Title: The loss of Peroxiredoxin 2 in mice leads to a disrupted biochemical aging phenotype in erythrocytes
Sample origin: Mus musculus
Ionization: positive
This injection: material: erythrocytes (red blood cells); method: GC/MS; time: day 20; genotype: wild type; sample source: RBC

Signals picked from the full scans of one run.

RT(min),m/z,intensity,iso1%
6.45,341.1,1.3e5,34
6.45,56.1,1.1e5,-
6.45,97.9,8.0e4,-
6.46,76.1,1.2e5,-
6.46,69.2,1.0e5,-
6.46,98.4,8.8e4,-
6.46,208.9,7.0e4,-
6.46,96.2,6.6e4,-
6.46,57.1,6.0e4,-
6.48,146.7,1.8e5,-
6.48,221.2,8.1e4,-
6.49,174.3,1.5e5,15
6.49,103.2,6.2e4,-
6.50,206.5,1.1e5,-
6.50,66.1,7.8e4,-
6.50,76.8,1.7e5,-
6.54,282.1,7.4e4,-
6.55,149.2,8.4e4,-
6.55,96.1,8.2e4,-
6.55,193.0,7.4e4,-
6.56,72.6,2.4e5,-
6.56,190.9,6.5e4,-
6.57,206.1,8.7e4,-
6.57,191.6,5.9e4,-
6.58,76.2,1.2e5,-
6.58,74.0,9.0e4,-
6.58,132.9,8.6e4,-
6.58,145.7,6.9e4,-
6.58,120.1,6.5e4,-
6.59,72.2,1.3e5,-
6.59,133.3,5.9e4,-
6.60,131.0,6.8e4,-
6.60,59.1,6.4e4,-
6.61,132.6,7.4e4,-
6.61,145.9,6.9e4,-
6.61,193.1,6.2e4,-
6.62,281.1,1.4e5,-
6.62,191.2,1.1e5,-
6.62,96.1,9.2e4,-
6.63,120.1,8.6e4,-
6.65,206.6,1.3e5,-
6.65,96.1,7.7e4,-
6.66,189.0,7.4e4,-
6.66,292.0,5.9e4,-
6.66,133.0,9.2e4,-
6.67,66.2,6.5e4,-
6.69,149.1,7.2e4,-
6.70,69.2,6.6e4,-
6.71,146.4,1.5e5,-
6.71,96.0,1.1e5,-
6.71,148.8,8.7e4,-
6.72,192.2,8.6e4,-
6.74,72.1,1.5e5,-
6.74,193.1,6.0e4,-
6.74,206.3,1.8e5,-
6.74,191.1,1.3e5,-
6.74,281.2,1.2e5,32
6.74,146.2,8.0e4,-
6.74,143.2,6.2e4,-
6.74,296.2,6.0e4,-
6.74,102.2,5.9e4,-
6.75,299.1,1.7e5,30
6.75,186.1,1.6e5,-
6.75,168.1,1.2e5,-
6.75,205.3,1.0e5,-
6.75,221.2,9.6e4,-
6.75,279.2,9.3e4,-
6.75,410.3,8.7e4,43
6.75,225.1,8.6e4,21
6.75,160.2,7.7e4,-
6.75,149.2,7.1e4,-
6.75,266.2,6.0e4,-
6.75,116.2,7.8e4,-
6.75,159.1,7.2e4,-
6.75,131.1,6.1e4,-
6.76,69.1,1.3e5,-
6.76,78.1,6.5e4,-
6.76,267.1,6.2e4,-
6.77,188.3,1.2e5,-
6.77,322.1,7.4e4,-
6.77,283.2,6.4e4,-
6.77,74.0,1.9e5,-
6.77,295.2,1.6e5,-
6.77,168.0,1.2e5,-
6.77,96.1,8.9e4,-
6.77,296.2,8.2e4,-
6.77,187.1,6.1e4,-
6.77,186.4,1.2e5,-
6.77,144.3,1.1e5,-
6.77,143.7,1.1e5,-
6.77,59.1,8.5e4,-
6.77,68.6,8.2e4,-
6.77,211.0,7.9e4,-
6.77,185.5,7.2e4,-
6.77,100.0,6.0e4,-
6.78,70.1,2.5e5,-
6.78,117.0,6.3e4,-
6.78,56.1,8.7e4,-
6.78,58.2,6.9e4,-
6.79,206.6,2.6e5,-
